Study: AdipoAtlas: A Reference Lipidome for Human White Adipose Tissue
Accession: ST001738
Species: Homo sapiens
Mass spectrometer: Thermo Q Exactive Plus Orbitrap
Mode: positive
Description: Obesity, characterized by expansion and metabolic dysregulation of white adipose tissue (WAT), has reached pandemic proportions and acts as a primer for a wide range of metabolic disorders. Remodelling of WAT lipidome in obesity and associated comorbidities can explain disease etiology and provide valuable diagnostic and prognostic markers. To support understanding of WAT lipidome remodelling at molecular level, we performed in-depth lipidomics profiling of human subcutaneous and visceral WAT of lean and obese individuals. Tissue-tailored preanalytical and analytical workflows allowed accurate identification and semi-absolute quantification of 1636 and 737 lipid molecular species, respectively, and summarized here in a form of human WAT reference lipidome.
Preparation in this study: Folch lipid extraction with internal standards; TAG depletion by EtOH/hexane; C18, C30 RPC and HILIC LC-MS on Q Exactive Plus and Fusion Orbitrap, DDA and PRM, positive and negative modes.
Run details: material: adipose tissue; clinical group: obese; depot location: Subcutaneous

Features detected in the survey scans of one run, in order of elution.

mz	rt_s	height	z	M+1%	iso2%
780.458	245	4.9e5	1	42	-
199.999	246	3.6e6	-	-	-
379.249	246	3.6e6	2	37	-
151.098	246	3.4e6	-	-	-
746.570	246	2.9e6	1	47	-
653.427	246	2.7e6	2	63	-
675.440	246	2.6e6	2	63	-
716.522	246	2.4e6	1	40	-
312.362	246	1.5e6	1	26	-
193.986	246	1.1e6	-	-	-
186.995	246	1.1e6	-	-	-
740.463	246	1.0e6	-	-	-
631.414	246	9.1e5	2	75	-
300.290	246	8.7e5	-	-	-
667.442	246	8.1e5	2	66	-
169.108	246	8.0e5	-	-	-
711.566	246	8.0e5	1	50	-
369.384	246	7.7e5	-	-	-
824.485	246	6.5e5	1	38	-
370.736	246	6.0e5	-	-	-
745.419	246	5.7e5	-	-	-
268.998	246	5.1e5	-	-	-
170.129	246	5.0e5	-	-	-
184.144	246	4.8e5	-	-	-
167.048	246	4.8e5	-	-	-
690.507	246	5.0e5	-	-	-
175.985	247	3.2e6	-	-	-
200.004	247	2.3e6	-	-	-
158.973	247	2.2e6	-	-	-
421.761	247	1.6e6	2	30	-
177.981	247	1.4e6	1	5	-
176.023	247	1.3e6	-	-	-
282.155	247	1.2e6	-	-	-
201.072	247	9.8e5	-	-	-
217.050	247	9.8e5	-	-	-
287.110	247	7.0e5	-	-	-
162.969	247	6.2e5	-	-	-
236.072	247	5.4e5	-	-	-
201.017	247	5.1e5	-	-	-
223.064	248	6.2e5	-	-	-
175.098	249	9.1e5	-	-	-
336.290	249	2.1e6	1	23	-
284.331	250	3.9e6	1	20	-
211.012	250	3.7e6	-	-	-
718.538	250	2.6e6	1	49	11
158.973	250	2.0e6	-	-	-
653.427	250	2.0e6	2	64	-
675.942	250	1.9e6	2	51	-
744.554	250	1.8e6	1	46	-
746.570	250	1.6e6	1	55	-
724.527	250	1.6e6	1	46	-
702.543	250	1.5e6	1	41	-
282.155	250	1.4e6	1	14	-
177.981	250	1.4e6	-	-	-
716.522	250	1.3e6	1	45	-
201.072	250	1.1e6	-	-	-
689.455	250	1.0e6	2	89	-
193.986	250	9.7e5	-	-	-
217.050	250	9.5e5	-	-	-
161.968	250	9.2e5	-	-	-
752.559	250	8.9e5	1	49	-
287.110	250	8.8e5	-	-	-
300.290	250	7.7e5	-	-	-
768.553	250	7.6e5	1	55	-
728.559	250	7.3e5	1	50	-
631.414	250	7.3e5	2	61	-
824.485	250	7.3e5	-	-	-
711.566	250	6.6e5	-	-	-
369.384	250	6.4e5	-	-	-
750.543	250	6.0e5	1	50	-
730.575	250	5.9e5	-	-	-
690.507	250	5.4e5	1	40	-
701.531	250	5.3e5	-	-	-
667.442	250	5.0e5	1	46	-
726.544	250	4.9e5	1	42	-
742.538	250	4.8e5	-	-	-
740.522	250	4.8e5	-	-	-
281.295	250	5.5e5	-	-	-
175.985	251	3.4e6	-	-	-
176.983	251	6.3e5	-	-	-
162.969	251	6.0e5	-	-	-
212.074	252	2.6e6	-	-	-
161.082	252	1.9e6	-	-	-
235.012	254	7.2e5	-	-	-
165.051	255	3.7e6	1	6	15
199.999	255	3.6e6	1	4	25
675.440	255	3.2e6	-	-	-
183.062	255	2.5e6	1	14	-
202.994	255	1.9e6	-	-	-
411.234	255	1.6e6	1	18	-
176.023	255	1.3e6	-	-	-
471.266	255	1.0e6	1	17	-
268.998	255	9.3e5	-	-	-
180.978	255	6.1e5	-	-	-
320.958	255	5.5e5	-	-	-
256.300	255	5.5e5	-	-	-
297.991	255	5.5e5	-	-	-
302.196	255	5.3e5	-	-	-
761.393	256	1.5e6	1	33	-
164.921	256	1.4e6	-	-	-
